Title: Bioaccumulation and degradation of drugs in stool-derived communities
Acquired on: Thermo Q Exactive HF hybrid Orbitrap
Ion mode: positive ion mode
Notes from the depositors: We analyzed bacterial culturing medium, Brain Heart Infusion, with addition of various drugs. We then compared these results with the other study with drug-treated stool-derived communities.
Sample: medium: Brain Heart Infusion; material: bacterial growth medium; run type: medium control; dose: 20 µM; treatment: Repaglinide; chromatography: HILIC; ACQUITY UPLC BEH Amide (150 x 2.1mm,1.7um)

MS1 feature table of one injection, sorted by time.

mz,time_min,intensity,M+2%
90.0553,1.33,1.2e6,-
251.1027,1.33,8.0e5,-
79.0085,1.33,4.6e5,-
227.0114,1.33,4.1e5,-
167.0639,1.33,3.5e5,-
216.9059,1.33,3.1e5,-
170.1540,1.34,5.8e5,-
218.9038,1.34,3.4e5,-
288.1959,1.35,5.7e5,-
108.0810,1.35,3.1e5,-
364.1850,1.36,6.1e5,-
159.0917,1.36,5.2e5,-
146.0812,1.36,3.4e5,-
228.0850,1.36,3.1e5,-
102.0553,1.37,3.8e5,-
201.1023,1.38,1.9e6,-
125.1075,1.38,9.3e5,-
180.0880,1.38,5.1e5,-
253.1911,1.38,4.7e5,-
160.0970,1.38,3.7e5,-
121.0650,1.38,3.6e5,-
252.1093,1.38,4.5e6,-
60.0450,1.38,3.2e6,-
136.0619,1.39,8.8e5,-
118.0865,1.40,3.9e6,-
161.0921,1.40,2.8e6,-
201.1235,1.40,1.8e6,-
184.0969,1.40,6.4e5,-
81.0174,1.40,2.9e6,-
197.0922,1.40,1.1e6,-
169.1336,1.40,7.3e5,-
115.0868,1.40,6.9e5,-
257.1133,1.40,6.4e5,-
212.0935,1.40,5.8e5,-
292.1181,1.40,3.7e5,-
172.0969,1.41,7.2e5,-
249.0844,1.41,7.0e5,-
255.1340,1.41,4.9e5,-
143.0816,1.41,3.6e5,-
262.1076,1.41,3.4e5,-
322.0486,1.42,1.1e6,-
397.2448,1.42,9.2e5,-
142.0976,1.42,7.8e5,-
537.5356,1.42,4.2e5,-
445.1807,1.42,3.6e5,-
285.1598,1.42,3.4e5,-
215.1025,1.42,1.8e6,-
190.1074,1.42,1.7e6,-
61.0402,1.42,1.7e6,-
246.1125,1.42,1.3e6,-
492.1178,1.42,9.1e5,-
127.0615,1.42,6.5e5,-
507.1175,1.42,5.6e5,-
316.1293,1.43,1.5e6,-
360.2130,1.43,6.1e5,-
232.1191,1.43,3.9e5,-
254.1024,1.43,3.7e5,-
201.0693,1.43,3.1e5,-
193.1336,1.44,9.1e5,-
128.0820,1.44,2.6e6,-
250.0589,1.44,7.1e5,-
390.2024,1.44,4.7e5,-
79.0088,1.44,4.0e5,-
81.0452,1.44,3.3e5,-
213.1002,1.45,7.0e5,-
125.0711,1.46,4.2e6,-
74.0969,1.46,3.5e6,-
127.0616,1.46,9.3e5,-
312.0278,1.46,8.5e5,-
263.1503,1.46,6.1e5,-
413.2396,1.47,2.2e6,-
453.2747,1.47,1.9e6,-
435.2216,1.47,1.3e6,-
196.0799,1.47,4.6e5,-
299.0326,1.47,4.1e5,-
430.2667,1.47,6.9e5,-
128.0456,1.47,3.8e5,-
417.1414,1.47,3.7e5,-
110.0352,1.48,9.5e5,-
395.1596,1.49,6.0e5,-
240.0843,1.49,5.8e5,-
218.1024,1.49,4.4e6,-
84.0812,1.49,1.9e6,-
206.0459,1.49,1.6e6,-
248.1026,1.50,1.3e6,-
186.0761,1.50,8.8e5,-
198.1126,1.50,3.4e5,-
178.0976,1.51,1.5e6,-
200.0918,1.51,1.4e6,-
225.1598,1.51,1.2e6,-
127.0392,1.51,1.0e6,-
572.3081,1.51,8.5e5,-
307.1501,1.51,8.0e5,-
454.2784,1.51,6.5e5,-
158.1540,1.51,6.1e5,-
287.1754,1.51,3.3e5,-
312.1344,1.51,2.2e6,-
222.0198,1.51,7.0e5,-
122.0966,1.53,4.5e6,-
267.0775,1.53,1.1e6,-
